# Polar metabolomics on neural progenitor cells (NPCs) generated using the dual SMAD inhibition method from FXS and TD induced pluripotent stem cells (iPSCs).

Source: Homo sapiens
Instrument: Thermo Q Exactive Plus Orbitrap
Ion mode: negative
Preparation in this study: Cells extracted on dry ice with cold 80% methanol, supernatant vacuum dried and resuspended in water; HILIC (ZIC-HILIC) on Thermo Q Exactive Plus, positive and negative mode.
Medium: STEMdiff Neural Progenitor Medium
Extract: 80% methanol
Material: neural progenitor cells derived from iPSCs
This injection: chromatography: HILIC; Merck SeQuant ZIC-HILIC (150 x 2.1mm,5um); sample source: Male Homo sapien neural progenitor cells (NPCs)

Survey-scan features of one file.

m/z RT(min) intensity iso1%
206.068 3.36 2.3e5 -
192.088 3.36 2.0e5 -
148.014 3.36 1.7e5 -
175.098 3.36 1.5e5 -
181.051 3.36 1.5e5 -
108.027 3.36 1.4e5 -
201.041 3.36 1.2e5 -
142.061 3.36 1.2e5 -
163.025 3.36 1.2e5 -
203.068 3.36 1.2e5 -
183.066 3.38 9.6e5 -
153.981 3.43 2.5e5 -
122.032 3.43 1.1e5 -
198.954 3.45 2.4e5 -
174.030 3.45 2.0e5 -
188.082 3.45 1.8e5 -
185.111 3.45 1.7e5 -
195.052 3.45 1.6e5 -
181.072 3.45 1.4e5 -
167.045 3.45 1.4e5 -
195.067 3.45 1.3e5 -
109.051 3.45 1.2e5 -
103.039 3.48 1.1e5 -
71.012 3.50 1.2e5 -
124.047 3.52 1.4e5 -
212.075 3.55 1.6e5 -
846.587 3.55 1.4e5 -
80.010 3.55 1.2e5 -
122.032 3.57 1.6e5 -
117.020 3.62 5.3e5 -
203.001 3.62 2.3e5 -
87.044 3.64 5.3e5 -
122.966 3.64 1.2e5 -
134.046 3.67 3.0e5 -
133.991 3.69 4.1e5 -
141.020 3.69 3.0e5 -
246.100 3.69 3.0e5 -
238.085 3.69 2.8e5 -
220.083 3.69 2.7e5 -
222.078 3.69 2.5e5 -
163.069 3.69 2.4e5 -
179.093 3.69 2.3e5 -
150.055 3.69 2.3e5 -
122.024 3.69 2.2e5 -
189.089 3.69 2.2e5 -
170.071 3.69 2.1e5 -
215.105 3.69 2.1e5 -
122.054 3.69 1.9e5 -
112.003 3.69 1.9e5 -
148.014 3.69 1.9e5 -
197.057 3.69 1.8e5 -
188.082 3.69 1.8e5 -
192.041 3.69 1.8e5 -
120.032 3.69 1.8e5 -
198.041 3.69 1.8e5 -
166.025 3.69 1.7e5 -
238.073 3.69 1.7e5 -
103.029 3.69 1.6e5 -
147.075 3.69 1.6e5 -
160.087 3.69 1.6e5 -
125.054 3.69 1.6e5 -
235.083 3.69 1.5e5 -
134.059 3.69 1.5e5 -
108.027 3.69 1.5e5 -
219.052 3.69 1.4e5 -
186.066 3.69 1.4e5 -
133.014 3.69 1.4e5 -
209.067 3.69 1.3e5 -
188.065 3.69 1.3e5 -
284.090 3.69 1.2e5 -
178.081 3.69 1.2e5 -
163.025 3.69 1.2e5 -
157.086 3.69 1.2e5 -
250.094 3.69 1.2e5 -
145.059 3.69 1.2e5 -
228.100 3.69 1.2e5 -
214.092 3.69 1.2e5 -
115.002 3.71 1.4e5 -
191.082 3.76 4.1e5 -
152.001 3.76 2.1e5 -
96.968 3.76 1.5e5 -
130.086 3.76 1.3e5 -
143.081 3.76 1.2e5 -
162.959 3.79 1.7e5 -
190.081 3.79 1.3e5 -
166.050 3.81 1.5e5 -
220.936 3.88 1.3e5 -
215.104 3.88 1.2e5 -
182.963 3.90 1.5e5 -
80.010 3.90 1.2e5 -
142.061 3.90 1.2e5 -
102.018 3.90 1.2e5 -
136.990 3.93 3.4e5 -
258.921 3.93 2.1e5 -
298.914 3.95 1.6e5 -
154.946 3.95 1.2e5 -
192.033 3.98 3.9e5 -
252.088 4.00 2.4e5 -
91.039 4.00 1.3e5 -
126.055 4.00 1.2e5 -
132.019 4.05 1.1e6 -
212.094 4.05 9.9e5 -
155.035 4.05 9.1e5 -
196.062 4.05 9.0e5 -
104.024 4.05 8.7e5 -
177.041 4.05 8.3e5 -
199.073 4.05 7.5e5 -
158.071 4.05 7.5e5 -
176.057 4.05 7.4e5 -
169.051 4.05 7.3e5 -
218.068 4.05 7.2e5 -
176.046 4.05 7.1e5 -
193.072 4.05 7.0e5 -
255.100 4.05 6.9e5 -
232.084 4.05 5.8e5 -
229.084 4.05 5.8e5 -
162.022 4.05 4.9e5 -
227.105 4.05 4.8e5 -
124.014 4.05 4.5e5 -
182.046 4.05 4.4e5 -
137.071 4.05 4.4e5 -
131.043 4.05 4.3e5 -
167.056 4.05 4.2e5 -
121.059 4.05 4.2e5 -
215.068 4.05 4.1e5 -
213.078 4.05 4.1e5 -
106.036 4.05 4.0e5 -
151.070 4.05 4.0e5 -
240.089 4.05 4.0e5 -
164.057 4.05 3.9e5 -
119.048 4.05 3.7e5 -
220.084 4.05 3.7e5 -
194.056 4.05 3.7e5 -
132.029 4.05 3.6e5 -
192.077 4.05 3.5e5 -
217.084 4.05 3.5e5 -
126.018 4.05 3.5e5 -
152.082 4.05 3.4e5 -
189.089 4.05 3.3e5 -
197.057 4.05 3.2e5 -
148.070 4.05 3.0e5 -
112.003 4.05 3.0e5 -
215.057 4.05 2.8e5 -
195.052 4.05 2.8e5 -
214.109 4.05 2.7e5 -
207.052 4.05 2.7e5 -
175.098 4.05 2.6e5 -
175.025 4.05 2.6e5 -
176.093 4.05 2.6e5 -
134.059 4.05 2.5e5 -
201.041 4.05 2.5e5 -
199.098 4.05 2.5e5 -
268.095 4.05 2.5e5 -
215.104 4.05 2.4e5 -
181.072 4.05 2.3e5 -
179.093 4.05 2.3e5 -
163.007 4.05 2.3e5 -
163.025 4.05 2.3e5 -
163.069 4.05 2.2e5 -
108.027 4.05 2.2e5 -
203.068 4.05 2.2e5 -
285.111 4.05 2.1e5 -
120.032 4.05 2.1e5 -
163.050 4.05 2.1e5 -
101.982 4.05 2.1e5 -
190.081 4.05 2.1e5 -
229.073 4.05 2.1e5 -
125.054 4.05 2.0e5 -
153.041 4.05 2.0e5 -
185.057 4.05 1.9e5 -
80.024 4.05 1.9e5 -
233.068 4.05 1.9e5 -
145.059 4.05 1.9e5 -
284.127 4.05 1.9e5 -
101.034 4.05 1.8e5 -
148.014 4.05 1.8e5 -
147.075 4.05 1.7e5 -
214.092 4.05 1.6e5 -
260.115 4.05 1.5e5 -
265.084 4.05 1.5e5 -
256.120 4.05 1.5e5 -
193.036 4.05 1.4e5 -
226.092 4.05 1.3e5 -
130.050 4.05 1.3e5 -
106.004 4.05 1.3e5 -
255.064 4.05 1.3e5 -
240.108 4.05 1.3e5 -
293.127 4.05 1.3e5 -
84.021 4.05 1.2e5 -
225.078 4.05 1.2e5 -
266.080 4.05 1.2e5 -
103.029 4.07 1.5e5 -
148.087 4.07 1.3e5 -
103.039 4.10 1.2e5 -
103.998 4.12 2.0e5 -
157.086 4.12 1.3e5 -
96.044 4.17 2.8e5 -
96.019 4.17 1.7e5 -
296.127 4.17 1.6e5 -
174.086 4.17 1.5e5 -
228.100 4.17 1.3e5 -
96.008 4.19 1.1e6 -
188.057 4.19 1.1e6 -
161.082 4.19 1.1e6 -
185.082 4.19 1.0e6 -
120.019 4.19 9.8e5 -
191.057 4.19 9.7e5 -
191.093 4.19 9.7e5 -
117.020 4.19 9.6e5 -
164.082 4.19 9.0e5 -
203.093 4.19 8.9e5 -
174.078 4.19 8.9e5 -
119.060 4.19 8.9e5 -
115.014 4.19 8.8e5 -
135.066 4.19 8.6e5 -
140.045 4.19 8.4e5 -
146.054 4.19 8.3e5 -
147.030 4.19 8.2e5 -
179.057 4.19 8.1e5 -
113.034 4.19 7.8e5 -
174.066 4.19 7.7e5 -
89.013 4.19 7.7e5 -
204.088 4.19 7.5e5 -
162.077 4.19 7.0e5 -
151.061 4.19 6.7e5 -
76.003 4.19 6.7e5 -
205.073 4.19 6.0e5 -
158.035 4.19 6.0e5 -
162.030 4.19 5.9e5 -
97.003 4.19 5.9e5 -
137.046 4.19 5.9e5 -
135.019 4.19 5.8e5 -
199.062 4.19 5.7e5 -
142.040 4.19 5.3e5 -
100.998 4.19 5.1e5 -
149.035 4.19 4.8e5 -
226.073 4.19 4.7e5 -
146.046 4.19 4.5e5 -
201.089 4.19 4.3e5 -
118.003 4.19 4.2e5 -
217.073 4.19 4.0e5 -
108.032 4.19 3.9e5 -
170.046 4.19 3.8e5 -
115.029 4.19 3.8e5 -
100.003 4.19 3.7e5 -
123.030 4.19 3.7e5 -
123.066 4.19 3.5e5 -
172.051 4.19 3.5e5 -
178.072 4.19 3.4e5 -
180.041 4.19 3.4e5 -
174.041 4.19 3.2e5 -
85.003 4.19 3.2e5 -
168.041 4.19 3.2e5 -
139.014 4.19 3.1e5 -
207.088 4.19 3.1e5 -
106.044 4.19 2.8e5 -
192.088 4.19 2.7e5 -
153.066 4.19 2.7e5 -
206.068 4.19 2.5e5 -
160.087 4.19 2.5e5 -
259.095 4.19 2.5e5 -
188.082 4.19 2.4e5 -
72.008 4.19 2.2e5 -
215.057 4.19 2.2e5 -
204.052 4.19 2.2e5 -
192.041 4.19 2.1e5 -
170.071 4.19 2.1e5 -
201.041 4.19 2.1e5 -
166.025 4.19 2.0e5 -
199.081 4.19 2.0e5 -
167.045 4.19 1.9e5 -
209.067 4.19 1.8e5 -
129.045 4.19 1.8e5 -
176.093 4.19 1.7e5 -
174.030 4.19 1.7e5 -
156.041 4.19 1.7e5 -
208.062 4.19 1.6e5 -
219.052 4.19 1.6e5 -
169.061 4.19 1.6e5 -
196.072 4.19 1.6e5 -
256.120 4.19 1.6e5 -
178.081 4.19 1.5e5 -
243.064 4.19 1.4e5 -
198.041 4.19 1.4e5 -
153.041 4.19 1.4e5 -
203.068 4.19 1.4e5 -
151.025 4.19 1.4e5 -
220.110 4.19 1.2e5 -
293.127 4.19 1.1e5 -
326.066 4.20 1.4e5 15
463.192 4.21 8.5e5 -
260.094 4.21 5.6e5 21
84.019 4.21 5.5e5 -
72.992 4.21 3.6e5 -
139.061 4.21 3.0e5 -
164.057 4.21 2.7e5 -
394.067 4.21 2.5e5 19
154.025 4.21 2.5e5 -
129.029 4.21 2.4e5 -
127.014 4.21 2.3e5 -
79.955 4.21 1.7e5 -
498.041 4.21 1.5e5 28
304.084 4.24 2.4e5 -
171.138 4.26 2.3e5 -
464.195 4.26 1.7e5 -
220.112 4.29 2.0e5 -
175.098 4.29 1.4e5 -
143.070 4.29 1.4e5 -
431.189 4.29 1.3e5 -
157.086 4.29 1.2e5 -
220.090 4.31 2.1e5 -
189.003 4.31 1.9e5 -
195.067 4.31 1.3e5 -
79.955 4.31 1.2e5 -
73.015 4.33 4.0e5 -
110.974 4.36 4.3e5 -
126.066 4.36 1.6e5 -
153.041 4.36 1.5e5 -
142.061 4.36 1.3e5 -
96.968 4.36 1.3e5 -
125.054 4.36 1.2e5 -
205.109 4.36 1.2e5 -
192.041 4.36 1.2e5 -
444.204 4.36 1.1e5 -
439.212 4.38 8.8e5 21
117.019 4.38 7.2e5 -
134.046 4.38 4.0e5 -
461.195 4.38 2.7e5 21
212.075 4.38 1.8e5 -
181.051 4.38 1.7e5 -
171.102 4.38 1.4e5 -
178.081 4.38 1.3e5 -
244.100 4.38 1.3e5 -
322.077 4.40 7.3e5 10
549.174 4.40 1.4e5 -
445.200 4.43 4.3e5 -
249.055 4.43 1.9e5 13
122.032 4.43 1.4e5 -
130.086 4.43 1.3e5 -
400.054 4.43 3.9e5 -
146.081 4.45 4.0e5 -
73.028 4.45 3.5e5 -
281.099 4.45 3.1e5 -
124.047 4.45 1.9e5 -
321.081 4.45 1.8e5 -
459.197 4.45 1.5e5 -
185.154 4.45 1.2e5 -
107.049 4.47 3.1e5 -
218.094 4.47 2.1e5 -
240.085 4.50 5.7e5 -
219.100 4.52 1.7e5 -
221.006 4.52 1.5e5 -
115.002 4.52 1.4e5 -
252.082 4.52 1.3e5 -
243.081 4.52 1.2e5 -
262.067 4.53 1.9e5 -
153.030 4.55 5.4e5 -
115.050 4.55 4.9e5 -
164.057 4.55 3.7e5 -
155.045 4.55 3.6e5 -
85.039 4.55 3.2e5 -
206.068 4.55 3.0e5 -
186.041 4.55 2.7e5 -
174.030 4.55 2.0e5 -
93.027 4.55 1.9e5 -
271.095 4.55 1.9e5 -
82.048 4.55 1.9e5 -
160.087 4.55 1.9e5 -
125.054 4.55 1.9e5 -
156.041 4.55 1.8e5 -
112.998 4.55 1.8e5 -
166.025 4.55 1.8e5 -
126.066 4.55 1.8e5 -
153.041 4.55 1.7e5 -
134.059 4.55 1.6e5 -
163.050 4.55 1.6e5 -
205.109 4.55 1.5e5 -
103.029 4.55 1.4e5 -
150.049 4.55 1.3e5 -
203.076 4.55 1.3e5 -
229.092 4.55 1.2e5 -
265.095 4.55 1.2e5 -
214.109 4.57 2.4e5 -
176.065 4.57 2.4e5 -
199.098 4.57 1.6e5 -
171.102 4.59 1.5e5 -
82.953 4.62 7.4e5 -
134.046 4.62 4.0e5 -
84.950 4.62 3.2e5 -
178.072 4.62 2.6e5 -
392.069 4.62 2.1e5 -
127.014 4.62 2.0e5 -
110.071 4.62 1.9e5 -
165.066 4.62 1.5e5 -
102.018 4.62 1.3e5 -
88.039 4.64 1.1e6 -
225.089 4.64 1.1e6 13
133.059 4.64 9.7e5 -
115.014 4.64 9.1e5 -
127.050 4.64 7.6e5 -
